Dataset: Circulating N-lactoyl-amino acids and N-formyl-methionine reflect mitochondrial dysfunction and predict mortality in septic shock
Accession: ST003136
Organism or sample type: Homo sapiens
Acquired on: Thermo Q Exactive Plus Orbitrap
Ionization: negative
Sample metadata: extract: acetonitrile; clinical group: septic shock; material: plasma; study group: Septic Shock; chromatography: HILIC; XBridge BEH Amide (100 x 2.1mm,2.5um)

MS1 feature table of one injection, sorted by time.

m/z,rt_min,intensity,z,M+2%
105.047,4.84,1.8e5,-,-
377.137,4.84,1.1e5,-,-
116.065,4.84,1.1e5,-,-
469.056,4.84,1.0e5,-,-
342.639,4.84,9.9e4,-,-
159.066,4.84,9.5e4,-,-
180.700,4.84,7.9e4,-,-
278.981,4.84,7.9e4,-,-
183.379,4.84,7.8e4,-,-
194.906,4.84,7.5e4,-,-
190.072,4.84,6.7e4,-,-
281.957,4.84,6.5e4,-,-
88.988,4.84,6.3e4,-,-
361.007,4.84,5.2e4,-,-
299.968,4.84,5.1e4,-,-
104.007,4.84,4.8e4,-,-
346.038,4.84,4.5e4,-,-
189.088,4.85,5.2e5,-,-
296.135,4.85,3.8e5,-,-
534.050,4.85,3.7e5,-,-
134.028,4.85,3.3e5,-,-
239.092,4.85,2.8e5,-,-
74.025,4.85,2.5e5,-,-
514.137,4.85,2.0e5,-,-
509.127,4.85,2.0e5,-,-
152.996,4.85,1.4e5,-,-
351.074,4.85,1.3e5,-,-
146.025,4.85,1.3e5,-,-
145.062,4.85,1.3e5,-,-
345.003,4.85,1.0e5,-,-
178.037,4.85,1.0e5,-,-
150.056,4.85,1.0e5,-,-
365.089,4.85,1.0e5,-,-
200.969,4.85,9.6e4,-,-
333.057,4.85,8.2e4,-,-
192.030,4.85,7.0e4,-,-
167.021,4.85,6.9e4,-,-
182.014,4.85,6.3e4,-,-
136.007,4.85,5.5e4,-,-
116.756,4.85,5.3e4,-,-
175.061,4.85,5.0e4,-,-
451.103,4.87,7.4e5,-,-
79.957,4.87,7.4e5,-,-
307.047,4.87,6.9e5,-,-
198.075,4.87,4.3e5,-,-
476.025,4.87,4.2e5,-,-
134.895,4.87,3.7e5,-,-
117.069,4.87,3.1e5,-,-
144.066,4.87,2.8e5,-,-
156.053,4.87,2.5e5,-,-
218.103,4.87,2.1e5,-,-
188.093,4.87,1.0e5,-,-
136.892,4.87,1.0e5,-,-
327.063,4.87,9.3e4,-,-
237.077,4.87,8.6e4,-,-
143.021,4.87,7.7e4,-,-
147.086,4.87,6.9e4,-,-
156.064,4.87,6.2e4,-,-
115.004,4.87,4.5e4,-,-
158.939,4.87,4.0e4,-,-
98.025,4.89,6.5e5,-,-
326.109,4.89,5.3e5,1,-
74.025,4.89,5.1e5,-,-
124.002,4.89,4.8e5,-,-
521.033,4.89,4.5e5,-,-
499.051,4.89,4.3e5,-,-
271.155,4.89,4.1e5,1,-
135.012,4.89,3.6e5,-,-
227.961,4.89,3.1e5,-,-
286.978,4.89,2.5e5,-,-
543.015,4.89,2.5e5,-,-
291.109,4.89,2.4e5,-,-
104.036,4.89,2.2e5,-,-
189.040,4.89,2.1e5,-,-
334.095,4.89,2.1e5,-,-
129.032,4.89,2.0e5,-,-
105.047,4.89,2.0e5,-,-
345.097,4.89,1.9e5,-,-
84.046,4.89,1.7e5,-,-
900.861,4.89,1.3e5,-,-
343.995,4.89,6.2e4,-,-
226.083,4.89,4.6e4,-,-
191.108,4.89,4.5e4,-,-
267.090,4.89,4.4e4,-,-
281.067,4.91,8.0e5,-,-
418.001,4.91,3.4e5,-,-
275.032,4.91,2.2e5,-,-
257.078,4.91,2.0e5,-,-
174.077,4.91,1.9e5,-,-
164.000,4.91,1.4e5,-,-
337.094,4.91,1.2e5,-,-
90.010,4.91,7.5e4,-,-
176.002,4.91,6.8e4,-,-
142.998,4.91,6.3e4,-,-
364.092,4.91,5.1e4,-,-
234.976,4.91,5.1e4,-,-
333.099,4.91,4.6e4,-,-
101.061,4.93,9.2e5,-,-
356.114,4.93,3.5e5,-,-
223.098,4.93,3.4e5,-,-
179.108,4.93,2.1e5,-,-
338.109,4.93,1.2e5,-,-
123.960,4.93,9.8e4,-,-
116.113,4.93,7.5e4,-,-
285.095,4.93,7.2e4,-,-
353.007,4.93,6.8e4,-,-
150.017,4.93,5.9e4,-,-
452.138,4.95,3.5e5,-,-
334.081,4.95,9.0e4,-,-
316.058,4.95,8.3e4,-,-
196.061,4.95,5.7e4,-,-
208.985,4.95,5.3e4,-,-
293.069,4.97,1.0e6,1,-
102.056,4.97,8.3e5,-,-
158.119,4.97,3.2e5,-,-
123.056,4.97,3.1e5,-,-
292.072,4.97,2.7e5,-,-
262.130,4.97,1.3e5,-,-
170.059,4.97,1.0e5,-,-
255.087,4.97,9.9e4,-,-
204.088,4.97,9.6e4,-,-
118.041,4.99,5.2e5,-,-
287.161,4.99,2.3e5,-,-
202.109,4.99,2.0e5,-,-
409.126,4.99,1.4e5,-,-
363.132,4.99,1.0e5,-,-
181.009,4.99,6.8e4,-,-
355.146,5.01,1.1e6,-,-
206.010,5.01,6.9e5,-,-
142.051,5.01,5.9e5,-,-
193.017,5.01,4.4e5,-,-
128.072,5.01,4.4e5,-,-
264.088,5.01,4.3e5,-,-
135.040,5.01,3.1e5,-,-
332.130,5.01,2.4e5,-,-
442.193,5.01,2.2e5,-,-
247.094,5.01,2.0e5,-,-
288.014,5.01,1.2e5,-,-
108.030,5.01,1.1e5,-,-
116.972,5.01,9.9e4,-,-
196.059,5.03,1.2e6,-,-
191.020,5.03,9.6e5,-,-
160.061,5.03,7.6e5,-,-
291.103,5.03,7.2e5,1,-
220.029,5.03,4.5e5,-,-
267.122,5.03,3.5e5,-,-
390.152,5.03,3.1e5,-,-
326.146,5.03,3.1e5,-,-
264.035,5.03,3.1e5,-,-
78.986,5.03,2.8e5,-,-
340.125,5.03,2.1e5,-,-
298.160,5.03,1.7e5,-,-
133.014,5.03,1.7e5,-,-
96.009,5.03,1.5e5,-,-
332.166,5.03,1.4e5,-,-
242.052,5.05,8.9e5,-,-
125.007,5.05,7.4e5,-,-
265.106,5.05,6.3e5,-,-
203.067,5.05,5.7e5,-,-
172.098,5.05,5.4e5,-,-
160.025,5.05,5.3e5,-,-
248.072,5.05,5.0e5,-,-
296.135,5.05,4.5e5,-,-
125.004,5.05,4.0e5,-,-
283.068,5.05,4.0e5,-,-
219.045,5.05,3.9e5,-,-
102.020,5.05,3.6e5,-,-
202.072,5.05,3.5e5,-,-
122.028,5.05,2.9e5,-,-
306.086,5.05,2.3e5,-,-
173.093,5.05,2.3e5,-,-
231.099,5.05,2.1e5,-,-
305.023,5.05,1.9e5,-,-
313.115,5.05,1.9e5,-,-
192.034,5.05,1.7e5,-,-
302.155,5.05,1.3e5,-,-
225.077,5.05,1.2e5,-,-
370.181,5.07,1.2e6,-,-
366.151,5.07,1.1e6,1,-
217.048,5.07,9.8e5,-,-
222.047,5.07,6.7e5,-,-
176.039,5.07,5.2e5,-,-
356.102,5.07,5.2e5,1,-
292.140,5.07,4.9e5,-,-
275.108,5.07,4.8e5,-,-
299.136,5.07,3.7e5,-,-
143.024,5.07,3.7e5,-,-
127.001,5.07,3.0e5,-,-
352.161,5.07,3.0e5,-,-
278.118,5.07,2.9e5,-,-
365.120,5.07,2.6e5,-,-
241.093,5.07,2.4e5,-,-
84.009,5.07,2.3e5,-,-
334.126,5.07,2.1e5,-,-
309.088,5.07,2.0e5,-,-
371.126,5.07,1.8e5,-,-
353.156,5.07,1.7e5,-,-
369.121,5.07,1.7e5,-,-
213.124,5.07,1.6e5,-,-
195.051,5.07,1.1e5,-,-
259.013,5.09,1.2e6,-,-
269.088,5.09,1.2e6,1,-
99.009,5.09,9.5e5,-,-
75.000,5.09,9.4e5,-,-
131.044,5.09,9.2e5,-,-
129.019,5.09,8.9e5,-,-
253.056,5.09,7.7e5,-,-
272.098,5.09,6.3e5,-,-
89.028,5.09,6.2e5,-,-
112.017,5.09,5.9e5,-,-
394.135,5.09,4.7e5,-,-
231.082,5.09,4.6e5,-,-
579.281,5.09,4.5e5,-,-
259.076,5.09,4.0e5,-,-
264.072,5.09,3.9e5,-,-
310.658,5.09,3.8e5,-,-
179.137,5.09,3.1e5,-,-
370.156,5.09,3.1e5,-,-
321.080,5.09,2.7e5,-,-
407.096,5.09,2.6e5,-,-
401.076,5.09,2.6e5,-,-
247.101,5.09,2.3e5,-,-
86.052,5.09,2.1e5,-,-
161.052,5.09,2.1e5,-,-
293.176,5.09,1.9e5,-,-
277.087,5.09,1.7e5,-,-
118.037,5.09,1.7e5,-,-
186.081,5.09,1.6e5,-,-
344.654,5.09,1.5e5,-,-
182.064,5.09,1.2e5,-,-
491.729,5.11,1.2e6,2,-
318.114,5.11,1.1e6,-,-
494.739,5.11,1.0e6,2,-
191.056,5.11,6.8e5,-,-
553.189,5.11,6.3e5,-,-
86.025,5.11,5.9e5,-,-
624.339,5.11,5.9e5,-,-
133.051,5.11,5.9e5,-,-
378.150,5.11,5.3e5,-,-
145.062,5.11,5.2e5,-,-
417.155,5.11,4.0e5,-,-
246.101,5.11,3.2e5,-,-
155.108,5.11,2.7e5,-,-
400.690,5.11,2.6e5,-,-
223.056,5.11,2.4e5,-,-
91.004,5.11,2.2e5,-,-
89.020,5.11,1.9e5,-,-
205.052,5.11,1.7e5,-,-
342.123,5.13,1.2e6,1,-
348.143,5.13,6.4e5,-,-
266.140,5.13,4.8e5,-,-
249.062,5.13,4.7e5,-,-
222.150,5.13,4.1e5,-,-
162.059,5.13,3.8e5,-,-
271.067,5.13,3.3e5,-,-
178.975,5.13,2.4e5,-,-
179.134,5.13,2.2e5,-,-
109.041,5.13,2.2e5,-,-
101.021,5.13,2.1e5,-,-
243.134,5.13,1.2e5,-,-
244.145,5.15,1.2e6,1,-
88.041,5.15,1.0e6,-,-
101.061,5.15,7.9e5,-,-
374.129,5.15,6.1e5,-,-
568.158,5.15,5.2e5,-,-
377.145,5.15,4.4e5,-,-
135.048,5.15,3.8e5,-,-
470.098,5.15,3.7e5,-,-
329.109,5.15,3.2e5,-,-
134.977,5.15,3.1e5,-,-
113.021,5.15,3.1e5,-,-
158.046,5.15,3.1e5,-,-
161.038,5.15,2.5e5,-,-
552.193,5.15,2.0e5,-,-
223.058,5.15,1.9e5,-,-
193.035,5.15,1.7e5,-,-
353.120,5.15,1.4e5,-,-
180.370,5.15,1.3e5,-,-
177.756,5.15,1.3e5,-,-
310.097,5.16,1.2e6,-,-
122.045,5.16,9.6e5,-,-
148.052,5.16,9.3e5,-,-
244.094,5.16,9.2e5,-,-
567.317,5.16,7.3e5,1,-
219.064,5.16,6.5e5,-,-
364.137,5.16,5.8e5,-,-
261.059,5.16,5.2e5,-,-
159.077,5.16,4.6e5,-,-
171.066,5.16,4.3e5,-,-
182.057,5.16,3.7e5,-,-
110.045,5.16,3.5e5,-,-
120.057,5.16,3.4e5,-,-
467.156,5.16,2.7e5,-,-
104.062,5.16,2.5e5,-,-
120.045,5.16,2.2e5,-,-
283.103,5.16,2.1e5,-,-
267.079,5.16,1.9e5,-,-
210.071,5.16,1.7e5,-,-
111.009,5.16,1.7e5,-,-
115.076,5.16,1.6e5,-,-
226.057,5.16,1.5e5,-,-
268.068,5.16,1.3e5,-,-
128.005,5.16,1.2e5,-,-
227.087,5.18,1.1e6,-,-
99.009,5.18,1.1e6,-,-
97.030,5.18,1.0e6,-,-
368.049,5.18,1.0e6,1,-
183.069,5.18,9.5e5,-,-
225.062,5.18,9.2e5,-,-
104.035,5.18,8.5e5,-,-
115.040,5.18,7.6e5,-,-
431.161,5.18,6.5e5,-,-
76.040,5.18,6.4e5,-,-
107.035,5.18,6.2e5,-,-
91.029,5.18,5.8e5,-,-
316.117,5.18,5.6e5,-,-
153.017,5.18,5.6e5,-,-
99.045,5.18,4.9e5,-,-
102.046,5.18,4.9e5,-,-
227.079,5.18,4.0e5,-,-
412.039,5.18,3.7e5,-,-
77.016,5.18,3.7e5,-,-
81.035,5.18,3.6e5,-,-
152.056,5.18,3.4e5,-,-
156.027,5.18,3.4e5,-,-
94.039,5.18,3.2e5,-,-
204.051,5.18,2.9e5,-,-
153.059,5.18,2.7e5,-,-
169.070,5.18,2.4e5,-,-
88.004,5.18,2.3e5,-,-
183.060,5.18,1.8e5,-,-
110.025,5.18,1.7e5,-,-
76.028,5.18,1.6e5,-,-
107.042,5.18,1.4e5,-,-
381.150,5.18,1.3e5,-,-
225.054,5.18,1.2e5,-,-
146.025,5.18,8.4e4,-,-
504.136,5.20,8.6e5,-,-
282.119,5.20,8.0e5,-,-
181.029,5.20,6.8e5,-,-
434.021,5.20,6.7e5,-,-
375.130,5.20,3.5e5,-,-
559.209,5.20,2.8e5,-,-
207.051,5.20,2.7e5,-,-
185.092,5.20,2.0e5,-,-
135.890,5.20,1.9e5,-,-
134.178,5.20,1.9e5,-,-
327.101,5.20,1.7e5,-,-
93.010,5.20,1.6e5,-,-
190.072,5.20,1.3e5,-,-
117.031,5.22,1.1e6,-,-
215.067,5.22,7.2e5,-,-
231.124,5.22,7.1e5,-,-
303.114,5.22,6.1e5,-,-
130.051,5.22,4.8e5,-,-
282.084,5.22,4.4e5,-,-
547.168,5.22,4.0e5,-,-
252.074,5.22,3.9e5,-,-
211.061,5.22,3.8e5,-,-
135.048,5.22,3.5e5,-,-
176.056,5.22,3.1e5,-,-
193.072,5.22,2.8e5,-,-
288.140,5.22,2.5e5,-,-
546.175,5.22,2.4e5,-,-
320.110,5.22,1.3e5,-,-
195.051,5.22,1.3e5,-,-
159.066,5.22,1.2e5,-,-
253.093,5.22,1.2e5,-,-
157.050,5.22,9.7e4,-,-
162.041,5.24,5.9e5,-,-
217.108,5.24,5.4e5,-,-
192.088,5.24,3.7e5,-,-
275.054,5.24,2.5e5,-,-
307.067,5.24,1.5e5,-,-
156.012,5.24,1.0e5,-,-
319.067,5.26,6.4e5,-,-
353.105,5.26,5.9e5,-,-
256.094,5.26,5.9e5,-,-
189.003,5.26,5.4e5,-,-
411.127,5.26,4.6e5,-,-
278.070,5.26,3.7e5,-,-
168.981,5.26,3.4e5,-,-
159.041,5.26,3.3e5,-,-
158.082,5.26,3.1e5,-,-
267.110,5.26,2.0e5,-,-
230.103,5.26,1.4e5,-,-
184.036,5.26,9.3e4,-,-
287.150,5.26,7.3e4,-,-
245.043,5.28,1.2e6,-,-
278.124,5.28,1.2e6,-,-
124.015,5.28,1.1e6,-,-
145.014,5.28,1.1e6,-,-
96.021,5.28,7.0e5,-,-
284.145,5.28,6.4e5,-,-
379.069,5.28,6.1e5,-,-
547.041,5.28,6.0e5,-,-
183.029,5.28,4.9e5,-,-
211.028,5.28,4.8e5,-,-
200.986,5.28,4.2e5,-,-
278.981,5.28,3.5e5,-,-
